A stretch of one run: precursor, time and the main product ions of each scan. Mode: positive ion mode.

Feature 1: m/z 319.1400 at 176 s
115.0568 250; 117.0701 184; 121.1161 262; 125.0603 196; 129.0751 184; 135.0809 217; 138.1023 213; 143.0717 201; 151.0939 229; 173.1368 225; 178.8713 205; 183.0288 205; 187.0517 213; 202.0943 196; 214.1351 184; 219.0604 364; 219.1617 188; 219.2472 242; 229.1627 188; 240.9864 250; 241.1621 217; 242.0822 397; 242.9794 217; 243.0892 184; 249.0488 258; 256.1465 205; 259.1284 569; 261.1488 184; 275.1248 999; 276.1386 221; 277.1093 201; 293.1884 201; 299.1719 201; 302.1776 225; 317.1364 589; 317.2080 479

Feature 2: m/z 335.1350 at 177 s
131.0854 48; 135.0786 34; 143.0825 35; 145.0987 38; 149.0968 33; 151.0724 43; 162.0622 34; 163.0732 441; 164.0757 56; 179.0658 46; 203.1464 29; 205.0824 32; 207.0615 34; 213.1252 41; 219.1405 42; 233.0789 999; 233.1229 48; 234.0810 88; 235.0956 396; 247.0970 38; 247.1679 36; 257.1164 33; 257.1571 32; 258.1227 60; 259.1320 95; 275.1210 63; 277.1434 42; 291.1915 30; 303.1158 88; 304.1215 30; 317.1389 107; 318.1454 45; 319.1471 33; 333.1289 76; 333.1705 74; 333.2107 34

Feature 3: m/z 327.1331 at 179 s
95.0860 412; 117.0677 389; 119.0850 419; 133.1046 496; 135.0853 541; 143.0852 922; 145.0110 419; 147.0793 427; 159.1169 999; 167.1788 397; 175.1103 389; 180.0619 412; 183.1201 412; 187.1113 488; 191.9718 389; 195.0726 389; 195.1032 427; 201.1273 960; 205.1591 450; 217.0804 473; 220.1229 450; 223.0901 503; 235.1492 442; 238.0401 435; 239.1487 564; 249.1301 595; 249.1521 404; 251.1354 381; 267.1388 435; 280.0985 381; 292.1427 397; 295.1678 671; 311.1664 755; 325.1148 404; 325.1712 435; 325.1973 686

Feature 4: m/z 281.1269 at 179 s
99.9807 292; 105.0699 341; 121.0977 278; 128.0625 263; 131.0860 478; 132.0502 258; 133.1195 253; 135.0113 258; 145.1015 385; 154.0805 273; 159.1238 521; 160.0816 258; 161.0958 560; 162.0998 517; 173.0540 312; 174.0569 268; 174.1357 263; 175.1088 380; 177.1223 268; 179.0707 263; 183.1180 268; 187.1428 258; 193.0865 439; 197.9881 292; 201.1261 999; 205.1260 253; 211.1398 268; 223.0949 609; 233.1113 346; 237.0421 263; 242.0775 453; 245.1553 361; 248.1792 287; 279.1158 419; 279.1531 336; 279.1981 390

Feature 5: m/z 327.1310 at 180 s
91.0609 399; 95.0850 466; 109.0634 399; 119.0846 600; 129.0726 782; 131.0869 541; 133.0667 458; 135.0732 441; 147.0780 441; 149.0934 416; 153.0891 449; 155.0356 433; 157.0676 491; 160.1169 433; 161.0980 424; 173.1313 408; 174.0596 408; 181.0844 733; 183.1201 483; 189.1285 441; 190.0712 424; 191.1087 483; 213.1283 424; 215.1378 408; 219.1393 782; 221.1240 424; 223.0973 399; 233.0968 433; 239.1118 466; 239.1529 483; 247.1281 699; 262.1176 416; 267.0510 416; 279.1157 449; 311.1540 999; 325.1631 899

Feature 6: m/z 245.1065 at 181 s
91.0590 639; 104.0185 679; 117.0807 613; 129.0681 560; 133.0965 786; 141.1427 613; 144.0587 573; 144.0802 613; 145.0637 746; 147.0866 586; 149.1016 893; 150.0996 626; 155.0430 639; 155.1087 613; 157.1007 666; 159.1237 706; 161.0980 573; 167.0839 666; 168.8283 986; 173.0554 600; 173.1287 573; 174.0517 626; 183.0393 653; 184.0585 573; 188.0599 679; 189.1312 853; 192.0932 653; 199.0284 693; 203.1742 693; 212.0692 786; 223.0261 560; 227.1045 573; 227.1764 560; 229.1153 560; 243.1354 706; 243.1788 999

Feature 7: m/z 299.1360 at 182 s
103.0508 406; 105.0719 474; 119.0857 500; 125.0596 465; 131.0885 406; 141.0681 440; 145.9907 406; 149.0533 406; 153.0918 703; 159.1233 474; 161.0705 415; 163.1116 415; 169.1043 483; 170.1048 398; 175.0775 449; 177.1278 483; 179.0391 465; 181.1035 584; 181.9965 406; 183.0634 432; 185.1026 440; 186.0650 457; 193.0878 449; 207.1494 465; 217.1263 720; 219.0991 787; 219.1353 474; 221.1195 432; 221.2350 576; 226.9280 398; 253.1407 406; 257.2500 652; 279.1631 432; 283.1733 457; 297.1217 592; 297.1672 999

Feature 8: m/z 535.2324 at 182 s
114.9224 672; 119.0878 593; 125.0907 514; 131.0520 534; 133.1043 564; 145.0544 494; 145.0975 830; 149.0606 623; 160.0819 524; 173.0793 534; 195.0619 841; 201.0921 534; 220.1735 485; 235.0980 999; 246.1366 485; 258.1635 554; 259.1400 494; 261.0366 603; 262.1099 989; 277.1063 683; 301.1419 643; 303.1420 554; 315.1949 485; 317.1443 514; 318.1663 534; 319.1512 613; 320.1489 623; 334.1666 544; 349.1747 485; 355.1877 554; 375.1674 485; 445.2106 623; 477.2123 475; 488.2882 554; 533.2444 860; 533.3184 613

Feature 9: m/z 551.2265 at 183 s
136.0603 253; 149.0946 215; 161.0301 219; 163.0754 502; 173.1317 324; 175.1139 240; 181.0941 232; 189.1316 228; 217.0818 662; 231.1378 295; 233.0813 459; 234.0867 320; 235.0953 569; 273.1461 245; 276.1403 245; 277.1027 999; 278.1079 371; 279.1202 443; 284.0935 223; 287.1195 299; 305.1319 384; 311.1026 287; 327.1433 455; 333.1003 232; 335.1479 877; 336.1492 287; 345.1381 299; 377.1552 287; 378.1530 303; 427.0969 257; 455.2041 236; 483.2964 253; 491.2314 236; 519.2235 367; 532.2723 219; 549.2313 439

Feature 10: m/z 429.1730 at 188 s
105.0686 412; 111.0826 305; 121.0977 486; 132.0928 344; 133.1024 542; 135.1155 299; 145.0967 423; 153.0276 446; 159.0847 350; 174.0645 418; 178.0656 310; 189.0876 327; 206.1210 333; 233.0767 835; 236.1040 333; 237.0821 322; 243.0618 316; 243.0983 310; 255.1598 305; 257.1148 581; 259.1326 999; 266.1673 316; 271.9519 339; 276.9600 333; 279.1100 299; 317.1714 688; 321.2867 367; 327.1960 299; 343.1994 299; 353.1753 435; 355.1610 333; 357.2014 435; 359.1289 310; 393.2347 299; 397.1911 457; 413.1920 564

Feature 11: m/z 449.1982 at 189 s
95.0443 233; 105.0992 229; 109.0988 237; 127.0772 334; 133.0989 296; 143.0845 292; 145.0662 319; 155.0852 229; 161.0541 443; 161.0955 447; 173.0912 229; 175.0720 241; 187.1087 225; 191.0695 424; 207.1326 311; 221.1126 225; 221.1606 249; 235.0916 303; 236.0967 296; 237.1089 327; 259.1260 319; 275.1278 467; 289.1082 315; 317.1394 766; 317.1709 268; 319.1518 432; 327.1492 323; 327.2086 237; 333.1257 338; 335.1455 311; 337.1628 428; 347.1875 311; 359.1801 315; 369.6518 249; 447.1960 999; 447.2348 560

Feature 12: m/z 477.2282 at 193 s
163.0778 42; 185.1295 44; 204.1138 52; 205.0853 43; 235.0934 96; 236.0984 44; 259.1299 154; 261.1489 61; 263.1264 47; 277.1059 266; 279.1188 353; 280.1251 127; 293.1379 62; 317.1337 48; 319.1512 165; 335.1469 99; 336.1505 69; 359.1847 83; 361.2016 59; 399.2171 44; 400.2172 63; 401.2274 89; 402.1876 46; 415.2105 83; 417.2241 318; 418.2286 55; 429.1862 63; 431.2093 49; 433.2291 45; 443.2081 44; 443.2391 44; 445.2178 58; 457.2192 64; 459.2329 136; 460.2379 112; 475.2296 999

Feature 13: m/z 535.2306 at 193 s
149.0605 128; 153.0917 112; 184.0831 100; 207.1167 100; 217.0940 147; 235.0986 133; 247.1228 227; 249.1178 138; 257.1158 145; 275.1284 117; 277.1037 654; 288.1295 98; 292.1544 131; 293.1036 94; 294.7648 110; 299.1249 191; 300.1210 103; 301.1350 161; 309.0989 98; 317.1335 294; 319.1130 158; 319.1497 275; 357.1801 156; 359.1436 194; 361.1605 289; 383.1711 103; 397.1984 231; 455.2076 140; 458.2330 152; 459.2312 105; 473.2188 289; 474.2129 208; 475.2284 227; 505.2002 98; 533.1667 131; 533.2343 999

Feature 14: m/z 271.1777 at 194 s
109.0635 585; 113.0552 516; 117.0731 551; 123.1197 585; 139.0746 574; 145.0991 964; 145.1238 632; 151.1208 551; 157.1003 735; 158.1263 540; 163.1126 643; 173.1056 712; 181.1034 528; 183.0719 528; 188.1256 563; 189.0658 540; 192.0879 597; 194.0846 597; 195.0812 597; 199.1241 620; 203.0809 563; 221.1460 608; 223.1691 769; 225.1207 551; 232.0803 528; 237.1650 838; 238.0823 516; 247.0865 930; 251.1638 516; 253.0788 620; 253.1801 597; 255.0914 540; 259.0947 551; 263.1210 551; 265.0917 999; 269.1572 677

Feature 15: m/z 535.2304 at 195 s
135.0764 138; 163.0785 81; 202.0840 113; 217.0841 110; 233.0873 129; 235.0897 115; 239.0969 115; 247.1324 121; 249.1557 79; 271.0275 74; 277.1060 329; 291.1149 79; 299.1249 82; 301.1426 102; 317.1389 220; 319.1601 113; 325.1478 75; 331.1503 87; 335.1509 72; 336.1925 77; 347.1564 90; 359.1422 102; 363.1772 75; 375.2661 78; 397.1983 93; 415.2040 102; 441.2029 98; 455.2041 140; 457.2177 98; 459.2319 78; 471.1755 78; 473.1934 82; 475.2287 215; 490.2251 79; 531.2168 101; 533.2371 999

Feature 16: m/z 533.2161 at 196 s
163.0907 207; 172.0153 192; 198.1341 192; 209.1151 200; 217.0822 507; 219.0988 196; 233.0820 196; 245.1166 200; 247.1322 259; 257.1146 307; 259.0949 285; 277.1064 999; 279.1121 259; 295.1820 240; 299.1205 292; 301.1429 318; 317.1415 488; 318.1389 300; 319.1498 315; 331.1393 229; 339.1949 274; 349.1375 203; 359.1470 422; 361.1629 215; 363.1723 237; 381.1699 192; 397.1868 277; 399.2089 248; 413.1911 300; 414.1908 229; 443.2016 259; 457.2206 252; 473.2149 285; 489.2013 289; 502.2213 196; 531.2178 252

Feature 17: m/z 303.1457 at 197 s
98.9824 342; 107.0816 282; 119.0856 342; 121.0985 322; 128.0214 429; 128.0416 302; 131.0850 302; 155.0844 288; 157.1069 282; 159.1114 302; 161.1008 282; 162.0596 302; 165.1243 282; 169.0965 295; 175.1144 355; 179.0045 288; 183.0720 409; 183.1197 308; 187.1062 328; 205.1224 348; 207.0595 295; 220.0908 362; 237.0947 335; 243.1353 999; 245.1147 389; 254.2993 288; 255.0965 456; 255.1760 288; 261.1413 288; 263.1113 288; 266.1125 295; 284.1304 362; 287.1879 295; 300.9992 362; 301.1404 302; 301.2927 288

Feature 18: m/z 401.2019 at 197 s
107.0869 574; 123.0473 491; 124.1221 450; 129.0706 441; 131.0823 674; 133.1013 683; 137.0263 524; 144.0709 458; 150.1028 441; 156.0336 450; 169.0836 466; 180.0685 474; 185.1354 500; 188.1511 691; 193.0906 458; 196.1251 633; 205.0491 733; 209.1188 474; 212.0319 466; 216.0996 516; 223.1500 491; 237.1449 491; 247.1297 666; 255.1092 474; 255.1547 999; 257.1140 624; 274.1028 474; 284.2109 458; 289.1046 816; 305.0970 858; 322.1724 458; 325.2338 458; 381.1627 508; 381.2127 458; 384.9950 558; 399.1588 824

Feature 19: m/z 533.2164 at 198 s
109.0614 336; 137.0564 232; 142.9764 236; 165.0245 204; 182.0822 212; 208.0642 220; 212.1099 236; 217.0865 535; 217.1246 224; 225.0668 204; 238.0607 216; 245.1129 312; 247.1396 208; 257.1142 384; 258.1185 240; 259.1331 248; 262.1200 232; 274.1685 208; 277.1055 999; 293.1780 224; 299.1293 440; 313.1240 212; 317.1344 691; 318.1444 236; 319.1489 520; 359.1426 583; 361.1625 404; 389.1451 252; 397.2031 332; 457.2256 268; 459.2278 264; 460.2395 296; 477.2539 252; 489.1721 224; 504.2433 244; 531.2278 448

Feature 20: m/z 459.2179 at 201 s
119.0858 197; 131.0887 197; 133.0877 138; 147.0806 146; 147.1162 192; 148.1171 205; 159.0338 136; 175.0804 148; 175.1040 148; 184.1185 232; 189.1273 168; 209.1268 136; 233.0807 215; 233.1119 136; 235.0984 200; 257.1147 434; 262.1184 200; 265.1421 237; 271.1589 148; 277.0800 153; 327.2004 197; 341.1776 153; 362.2404 192; 373.1622 143; 383.1811 227; 399.2104 271; 401.2361 257; 404.2557 210; 411.1902 143; 413.1897 229; 418.1848 138; 419.2045 217; 426.6615 155; 433.2352 138; 443.3345 175; 457.2192 999

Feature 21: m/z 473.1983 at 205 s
141.0223 200; 153.0868 219; 157.0974 279; 165.0552 245; 172.0361 212; 177.0905 204; 184.1236 204; 187.1109 438; 203.1051 227; 234.1405 219; 235.0955 509; 236.1149 208; 246.1233 234; 259.1288 995; 263.1113 212; 263.1328 271; 265.1436 282; 273.1124 279; 283.1615 230; 289.1404 219; 301.1413 999; 303.1532 505; 317.1355 802; 317.1797 357; 318.1679 249; 329.1756 305; 345.1610 204; 397.1974 360; 400.2115 219; 401.2318 204; 401.2632 212; 415.2055 379; 417.2227 271; 429.1899 286; 457.2213 509; 471.2038 728

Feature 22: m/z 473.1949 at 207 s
111.0869 158; 131.8598 161; 138.0322 164; 160.1210 196; 167.0685 260; 187.1108 155; 209.0816 161; 210.0832 158; 233.0832 161; 235.0965 497; 236.1036 169; 237.1109 242; 245.1198 155; 246.1201 275; 253.2088 169; 263.1259 210; 273.1127 350; 277.0999 251; 283.1252 158; 301.1423 999; 303.1598 219; 317.1738 216; 345.1638 210; 359.1770 219; 363.1762 237; 385.1669 158; 388.1254 155; 399.2181 359; 411.2092 237; 413.2075 181; 415.2105 318; 416.2194 280; 417.2201 333; 442.2159 205; 443.2057 216; 459.2396 184

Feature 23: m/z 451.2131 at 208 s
109.0665 171; 126.0609 278; 127.0752 222; 139.0760 260; 149.0947 220; 161.0582 246; 165.0896 185; 175.0703 169; 177.0546 249; 191.0662 166; 193.0858 209; 215.1237 193; 217.1208 233; 219.1022 455; 221.1162 458; 235.0943 573; 253.1170 236; 275.1176 244; 277.1393 220; 293.1403 300; 319.1502 696; 320.1526 182; 335.1430 340; 347.1457 252; 356.6784 166; 357.1597 161; 373.1672 212; 385.1977 177; 389.2190 185; 403.2459 187; 405.1897 180; 415.2076 343; 417.2174 254; 419.1999 241; 419.2469 201; 449.2103 999

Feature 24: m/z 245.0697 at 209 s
95.0814 299; 109.0636 418; 124.0556 282; 130.0061 331; 131.0293 282; 131.0475 348; 143.0829 407; 145.1431 320; 150.0463 299; 152.0667 266; 160.0638 282; 161.0630 277; 164.9668 500; 165.0777 369; 169.0823 288; 172.0863 282; 173.1317 467; 176.9893 271; 178.0818 309; 179.0605 375; 185.0782 304; 190.1045 494; 193.0221 288; 196.1669 277; 197.1186 266; 201.0696 320; 201.1628 266; 204.0863 304; 211.0603 554; 223.0890 304; 225.0749 348; 226.0796 673; 226.1762 407; 227.0816 358; 239.0539 348; 243.0834 999

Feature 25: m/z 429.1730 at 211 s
91.0192 353; 91.0514 347; 109.0614 423; 119.0862 494; 123.0435 326; 135.0824 494; 155.0802 358; 179.0655 337; 187.1223 369; 191.0689 999; 208.1259 369; 215.0678 440; 215.1049 565; 219.1030 337; 231.0988 559; 233.0816 364; 235.1402 413; 249.1113 347; 255.1297 337; 258.1180 391; 263.1207 375; 301.1428 505; 315.1131 380; 315.1539 624; 317.1342 939; 319.1214 347; 323.1493 369; 377.2319 358; 385.2064 315; 389.1859 315; 391.1688 483; 393.2227 358; 409.1731 315; 413.1949 337; 427.1629 347; 427.2644 358

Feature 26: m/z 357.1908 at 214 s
111.0751 125; 123.1065 134; 125.0618 141; 135.0786 193; 137.0587 132; 141.0602 125; 147.0796 200; 149.0940 226; 155.1108 141; 157.1080 127; 159.1139 141; 161.0957 176; 176.0505 122; 187.1089 233; 195.0980 198; 200.0521 125; 207.1001 188; 211.1344 136; 215.0710 132; 244.0646 129; 260.1595 132; 273.0922 162; 285.1558 226; 297.1802 176; 299.1214 134; 311.2711 127; 313.2193 200; 314.1901 183; 315.2049 221; 329.8838 136; 332.0489 136; 335.1860 132; 341.2106 259; 355.1385 270; 355.1867 999; 355.2437 141

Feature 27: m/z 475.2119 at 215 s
93.0853 172; 220.0990 195; 233.0797 297; 235.0948 202; 242.1280 251; 247.1054 172; 257.1129 193; 273.1119 256; 277.1044 311; 279.1216 314; 291.1155 165; 301.1414 872; 302.1440 184; 303.1580 460; 305.1706 158; 317.1698 181; 329.1035 174; 347.1837 351; 355.1840 181; 361.2021 272; 369.1608 184; 371.2175 204; 385.1758 170; 397.2007 221; 399.2137 246; 401.2272 267; 413.1968 177; 415.2086 207; 429.1907 242; 429.2228 218; 431.2005 181; 433.2428 167; 457.2202 209; 459.2356 218; 473.2110 999; 473.2484 288

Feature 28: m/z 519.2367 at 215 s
113.0483 152; 116.0623 144; 140.0409 136; 155.0334 139; 171.1185 142; 185.1327 142; 193.0822 238; 200.0999 144; 233.1183 267; 235.0936 171; 247.1261 182; 251.0913 219; 277.1027 222; 279.1222 355; 285.1441 208; 293.2600 144; 303.1598 409; 305.1706 155; 317.1696 184; 318.1413 195; 319.1526 222; 320.1465 147; 328.2916 160; 331.1863 246; 333.2649 147; 345.1674 342; 355.1763 134; 377.0546 211; 384.2260 142; 441.2336 174; 443.2452 299; 459.2342 478; 460.2370 275; 461.0695 136; 461.2503 999; 503.2702 163

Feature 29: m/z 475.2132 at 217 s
94.0419 238; 97.0670 328; 107.0876 338; 109.0614 258; 133.1080 278; 145.1021 249; 195.0310 288; 205.1250 253; 224.0974 238; 235.0928 313; 239.0904 258; 246.1241 238; 247.1313 253; 257.1147 567; 275.1809 238; 277.1035 388; 279.1282 283; 289.1437 273; 293.1642 243; 301.1408 999; 302.1416 263; 317.1715 422; 359.1788 243; 393.9216 268; 395.1905 249; 400.2668 278; 401.2190 249; 405.2273 253; 414.1983 253; 415.2130 338; 427.2043 373; 431.2303 437; 441.2280 243; 455.2121 253; 457.2131 318; 473.2121 820

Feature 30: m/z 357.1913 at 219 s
107.0813 400; 113.0227 375; 121.0699 424; 123.0444 341; 145.0637 624; 145.1044 341; 155.0841 691; 157.1045 483; 159.0835 441; 159.1161 516; 169.1039 424; 170.1069 358; 177.1292 391; 191.1042 400; 197.1349 433; 217.0833 366; 219.1146 466; 220.1258 358; 222.1530 433; 243.0857 441; 263.1916 416; 269.1887 433; 272.0139 400; 283.1644 375; 295.1658 375; 297.1850 383; 299.1948 366; 307.0851 424; 313.2151 408; 317.1015 375; 318.6911 383; 321.2472 416; 339.1944 608; 342.2201 691; 355.1306 350; 355.1883 999

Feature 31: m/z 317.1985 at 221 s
105.0767 43; 109.0988 39; 118.0756 55; 127.0099 38; 141.0695 53; 145.1045 42; 147.1132 42; 152.0591 47; 153.0743 44; 160.0590 42; 168.0910 45; 171.1235 40; 175.1088 64; 178.1426 47; 179.0989 45; 197.1127 45; 198.0525 80; 199.0566 56; 201.1200 42; 204.0973 42; 210.1521 39; 213.1284 39; 239.1620 999; 239.2374 48; 240.1635 321; 241.1692 45; 245.1007 49; 255.1025 46; 255.1661 40; 257.1702 40; 262.1725 40; 271.1188 41; 299.2049 60; 301.2163 51; 315.1954 85; 315.2306 119

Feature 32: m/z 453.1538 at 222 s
107.0837 40; 133.0644 35; 134.1090 41; 147.1135 60; 159.0788 43; 161.0958 43; 163.0213 42; 173.0901 37; 175.0723 36; 190.1347 36; 193.0188 35; 209.0921 35; 211.1056 66; 212.1015 42; 215.0711 38; 215.1850 37; 230.0748 35; 239.1623 999; 240.1635 156; 245.1230 49; 263.0534 44; 300.9890 38; 303.1161 42; 319.1893 35; 319.2358 36; 322.1547 49; 341.2140 36; 347.0694 42; 350.1676 39; 355.2253 39; 356.2012 40; 359.2464 36; 363.1460 36; 415.2210 37; 417.2708 44; 451.1895 53

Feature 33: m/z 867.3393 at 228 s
143.0789 26; 235.1162 24; 243.0521 35; 243.0956 25; 286.1468 25; 293.1443 28; 297.1068 30; 298.1093 26; 364.2275 27; 382.1731 25; 383.0763 29; 392.1901 27; 413.0050 32; 415.2003 45; 437.1954 160; 437.2455 27; 438.1870 52; 439.1891 26; 449.1627 26; 449.3000 29; 451.1920 89; 453.1687 999; 453.2445 25; 453.7319 35; 454.1707 288; 455.1681 129; 455.2098 45; 456.1698 25; 457.2151 40; 458.2255 53; 461.2407 30; 468.1650 25; 589.1390 25; 662.0829 26; 702.8338 27; 772.1728 25

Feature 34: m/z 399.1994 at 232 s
131.0472 248; 145.0997 273; 167.0631 248; 177.0505 765; 185.1347 356; 187.1455 253; 203.1033 273; 208.8816 287; 211.0762 258; 217.1185 307; 219.0809 273; 219.0999 322; 220.1141 302; 230.1291 263; 232.1832 273; 239.1611 390; 272.1388 760; 313.1403 746; 315.2261 351; 321.1356 404; 322.2218 273; 333.1529 292; 350.1826 268; 351.1525 322; 351.1908 317; 352.2189 268; 353.1669 331; 355.1843 862; 369.1926 317; 377.8273 278; 382.2044 322; 395.4238 322; 397.1115 283; 397.1600 404; 397.2007 999; 397.2543 346

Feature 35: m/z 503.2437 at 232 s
116.9989 230; 129.0659 235; 135.0830 255; 147.0794 215; 151.1132 235; 163.0686 215; 176.0001 245; 189.1230 265; 199.0677 230; 203.1771 215; 210.0712 245; 235.1065 255; 247.0956 255; 252.0948 240; 253.1101 230; 265.0773 270; 271.1384 220; 279.0803 255; 287.0458 305; 289.1096 250; 290.1122 235; 298.1878 240; 317.6618 220; 331.1933 235; 333.2069 285; 381.1978 405; 395.7286 215; 401.1710 290; 410.1456 220; 423.1281 245; 441.2205 514; 443.2323 385; 445.2124 225; 446.2039 220; 446.2361 220; 501.2439 999

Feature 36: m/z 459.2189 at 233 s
78.9278 113; 129.0683 93; 133.1127 104; 175.0826 95; 213.0763 104; 219.1057 113; 235.0950 177; 239.1632 999; 240.1650 732; 241.1686 326; 251.1005 123; 261.0943 130; 261.1908 93; 263.1212 181; 273.0789 93; 277.1192 112; 285.1576 104; 298.1537 108; 301.1457 132; 305.1322 117; 305.1766 102; 319.1408 130; 323.0372 108; 341.1450 145; 345.1733 93; 346.1638 135; 379.0434 93; 379.1457 112; 384.0933 95; 401.2311 99; 413.1853 137; 429.2179 93; 444.2578 99; 445.2536 176; 457.2197 519; 457.3305 95

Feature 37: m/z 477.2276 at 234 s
133.0991 187; 175.0829 219; 181.0875 244; 195.1426 184; 209.0749 191; 221.1238 219; 235.0979 180; 237.1132 187; 247.1619 184; 259.1298 265; 261.1475 184; 265.1881 187; 301.1393 321; 303.1565 314; 311.1378 212; 315.1572 180; 317.1426 417; 321.1660 261; 321.6869 184; 337.7123 180; 349.1816 198; 354.2246 191; 364.1914 191; 369.2061 201; 370.2092 184; 372.2167 237; 391.2961 219; 411.1629 226; 413.2680 198; 419.2274 184; 429.2229 297; 443.2347 286; 449.6800 184; 457.2234 219; 474.2260 279; 475.2312 999

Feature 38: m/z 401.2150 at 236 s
105.0709 81; 107.0487 80; 124.0956 83; 125.0241 86; 129.0685 81; 173.1004 86; 177.0484 149; 179.0663 115; 194.0960 96; 206.0730 90; 212.1481 107; 248.1674 127; 254.1283 78; 265.0879 80; 267.1266 83; 269.1495 124; 274.1518 93; 293.1514 90; 294.1131 83; 313.1392 209; 313.6883 89; 316.0544 80; 321.9264 80; 333.1606 80; 353.1829 95; 354.1424 78; 354.1748 96; 355.1852 182; 356.1925 124; 367.2003 89; 380.9878 80; 381.2037 118; 383.2213 107; 384.2305 122; 398.2013 136; 399.2140 999

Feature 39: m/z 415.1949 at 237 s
105.0688 119; 120.0921 194; 129.0707 176; 133.0687 119; 142.0880 181; 147.0797 217; 165.0523 135; 177.0649 119; 191.0651 122; 205.0889 127; 209.0950 153; 217.0834 634; 238.1440 145; 259.1271 197; 268.2466 124; 269.1535 140; 271.1345 132; 274.1557 137; 277.2223 158; 280.1126 122; 286.1200 132; 313.0576 142; 329.1382 378; 329.1724 199; 335.2151 155; 336.0175 124; 349.2009 127; 352.2888 236; 355.1017 127; 370.1630 194; 376.9004 173; 377.2289 142; 397.2513 145; 401.2256 148; 413.1949 999; 413.2629 880

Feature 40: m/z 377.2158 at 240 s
127.0773 207; 137.0659 363; 139.0371 159; 139.0723 150; 145.0985 315; 151.1086 302; 157.0656 159; 163.1152 175; 191.0660 299; 192.1171 210; 193.1207 162; 194.1290 159; 217.1717 162; 225.1357 172; 231.1415 267; 235.1178 172; 244.1392 169; 248.1420 159; 253.1992 172; 281.1559 162; 289.1396 169; 290.1872 156; 299.1918 156; 302.1327 213; 303.1722 169; 311.1646 264; 315.1892 181; 318.2266 165; 333.0688 153; 333.1689 194; 339.1852 223; 355.1914 204; 358.1690 245; 359.2537 159; 375.1736 235; 375.2130 999

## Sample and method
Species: Cyanobacteria
MS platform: maXis
Study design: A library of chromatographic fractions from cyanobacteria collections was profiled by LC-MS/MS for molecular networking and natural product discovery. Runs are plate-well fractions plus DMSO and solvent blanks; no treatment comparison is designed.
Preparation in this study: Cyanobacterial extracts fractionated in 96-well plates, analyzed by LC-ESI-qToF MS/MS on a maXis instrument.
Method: LC-ESI-qToF MS/MS, maXis
Study: Cyanobacteria
